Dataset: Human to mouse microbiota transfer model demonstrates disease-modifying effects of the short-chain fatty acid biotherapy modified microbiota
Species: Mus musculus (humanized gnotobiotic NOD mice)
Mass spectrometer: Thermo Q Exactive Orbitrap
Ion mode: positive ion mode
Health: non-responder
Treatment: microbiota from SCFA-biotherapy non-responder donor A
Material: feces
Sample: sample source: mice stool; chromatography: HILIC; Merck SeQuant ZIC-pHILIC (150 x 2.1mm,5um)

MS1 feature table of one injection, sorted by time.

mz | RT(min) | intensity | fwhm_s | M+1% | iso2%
203.0923 | 7.67 | 1.1e6 | 5 | - | -
424.2809 | 7.67 | 1.1e6 | 7 | - | -
277.1547 | 7.67 | 1.0e6 | 4 | - | -
351.1915 | 7.67 | 1.0e6 | 5 | - | -
154.0979 | 7.68 | 4.2e6 | 5 | - | -
255.1341 | 7.68 | 3.7e6 | 22 | - | -
280.1177 | 7.68 | 3.2e6 | 12 | - | -
220.0978 | 7.68 | 3.1e6 | 15 | - | -
321.2177 | 7.68 | 3.0e6 | 11 | - | -
278.1387 | 7.68 | 2.9e6 | 7 | - | -
264.1231 | 7.68 | 2.9e6 | 18 | - | -
353.1703 | 7.68 | 2.7e6 | 45 | - | -
416.3377 | 7.68 | 2.6e6 | 5 | - | -
359.2291 | 7.68 | 2.6e6 | 7 | - | -
273.1815 | 7.68 | 2.6e6 | 5 | - | -
226.1192 | 7.68 | 2.6e6 | 15 | - | -
334.2382 | 7.68 | 2.4e6 | 6 | - | -
379.1504 | 7.68 | 2.4e6 | 9 | - | -
262.1079 | 7.68 | 2.4e6 | 8 | - | -
391.2092 | 7.68 | 2.2e6 | 9 | - | -
184.1088 | 7.68 | 2.2e6 | 6 | - | -
384.2866 | 7.68 | 2.1e6 | 8 | - | -
320.1130 | 7.68 | 2.1e6 | 14 | - | -
368.2915 | 7.68 | 2.0e6 | 6 | - | -
377.1920 | 7.68 | 2.0e6 | 10 | - | -
332.1503 | 7.68 | 2.0e6 | 8 | - | -
127.0505 | 7.68 | 1.9e6 | 8 | - | -
140.0709 | 7.68 | 1.9e6 | 17 | - | -
365.1708 | 7.68 | 1.9e6 | 16 | - | -
329.1141 | 7.68 | 1.8e6 | 7 | - | -
350.1744 | 7.68 | 1.7e6 | 8 | - | -
242.1392 | 7.68 | 1.7e6 | 11 | - | -
188.1288 | 7.68 | 1.6e6 | 9 | - | -
443.1616 | 7.68 | 1.6e6 | 8 | - | -
310.1653 | 7.68 | 1.5e6 | 5 | - | -
479.2136 | 7.68 | 1.4e6 | 10 | - | -
667.3815 | 7.68 | 1.4e6 | 12 | - | -
252.1597 | 7.68 | 1.4e6 | 7 | - | -
393.1668 | 7.68 | 1.3e6 | 10 | - | -
218.1394 | 7.68 | 1.3e6 | 20 | - | -
318.1340 | 7.68 | 1.1e6 | 10 | - | -
268.1545 | 7.68 | 1.1e6 | 6 | - | -
193.1230 | 7.70 | 3.9e6 | 6 | - | -
174.1131 | 7.70 | 3.9e6 | 7 | - | -
210.1132 | 7.70 | 3.8e6 | 9 | - | -
549.2934 | 7.70 | 3.5e6 | 5 | 40 | -
335.1602 | 7.70 | 3.0e6 | 28 | - | -
186.1132 | 7.70 | 2.9e6 | 28 | - | -
341.1705 | 7.70 | 2.9e6 | 26 | - | -
556.2997 | 7.70 | 2.5e6 | 10 | 43 | -
224.1285 | 7.70 | 2.5e6 | 7 | - | -
432.2431 | 7.70 | 2.4e6 | 8 | - | -
238.1554 | 7.70 | 2.1e6 | 6 | - | -
272.1492 | 7.70 | 2.0e6 | 12 | - | -
435.2242 | 7.70 | 2.0e6 | 8 | - | -
250.1441 | 7.70 | 1.9e6 | 8 | - | -
366.1307 | 7.70 | 1.9e6 | 6 | - | -
274.1768 | 7.70 | 1.8e6 | 7 | - | -
484.3026 | 7.70 | 1.7e6 | 5 | - | -
305.1500 | 7.70 | 1.7e6 | 15 | - | -
182.1182 | 7.70 | 1.5e6 | 5 | - | -
431.1822 | 7.70 | 1.4e6 | 8 | - | -
300.1929 | 7.70 | 1.4e6 | 6 | - | -
367.1868 | 7.70 | 1.2e6 | 22 | - | -
253.1551 | 7.70 | 1.1e6 | 23 | - | -
220.1085 | 7.70 | 1.1e6 | 27 | - | -
278.1971 | 7.70 | 1.0e6 | 4 | - | -
246.1705 | 7.71 | 3.9e6 | 5 | - | -
235.1699 | 7.71 | 3.2e6 | 5 | - | -
308.1122 | 7.71 | 3.1e6 | 24 | - | -
235.1082 | 7.71 | 2.8e6 | 10 | - | -
395.0976 | 7.71 | 2.4e6 | 8 | - | -
222.0770 | 7.71 | 2.3e6 | 17 | - | -
276.1083 | 7.71 | 2.2e6 | 15 | - | -
283.1289 | 7.71 | 2.2e6 | 8 | - | -
248.1035 | 7.71 | 2.1e6 | 9 | - | -
327.1923 | 7.71 | 1.8e6 | 11 | - | -
301.1036 | 7.71 | 1.6e6 | 5 | - | -
200.1290 | 7.71 | 1.6e6 | 15 | - | -
290.2118 | 7.71 | 1.2e6 | 8 | - | -
329.1712 | 7.71 | 1.1e6 | 72 | - | -
250.1192 | 7.71 | 1.0e6 | 6 | - | -
258.1339 | 7.73 | 5.1e6 | 14 | - | -
269.0661 | 7.73 | 4.2e6 | 5 | - | -
283.1080 | 7.73 | 3.2e6 | 6 | - | -
269.1288 | 7.73 | 2.6e6 | 11 | - | -
284.1262 | 7.73 | 2.6e6 | 10 | - | -
118.0865 | 7.73 | 2.4e6 | 11 | - | -
360.2751 | 7.73 | 2.3e6 | 13 | - | -
666.8803 | 7.73 | 2.1e6 | 11 | - | -
271.1907 | 7.73 | 1.9e6 | 5 | - | -
223.1698 | 7.73 | 1.9e6 | 6 | - | -
262.0940 | 7.73 | 1.5e6 | 16 | - | -
397.1642 | 7.73 | 1.3e6 | 16 | - | -
376.1596 | 7.73 | 1.1e6 | 20 | - | -
367.1500 | 7.74 | 5.1e6 | 14 | - | -
506.2796 | 7.74 | 4.8e6 | 10 | 32 | -
285.1440 | 7.74 | 3.4e6 | 12 | - | -
263.1037 | 7.74 | 2.5e6 | 8 | - | -
307.1288 | 7.74 | 2.1e6 | 18 | - | -
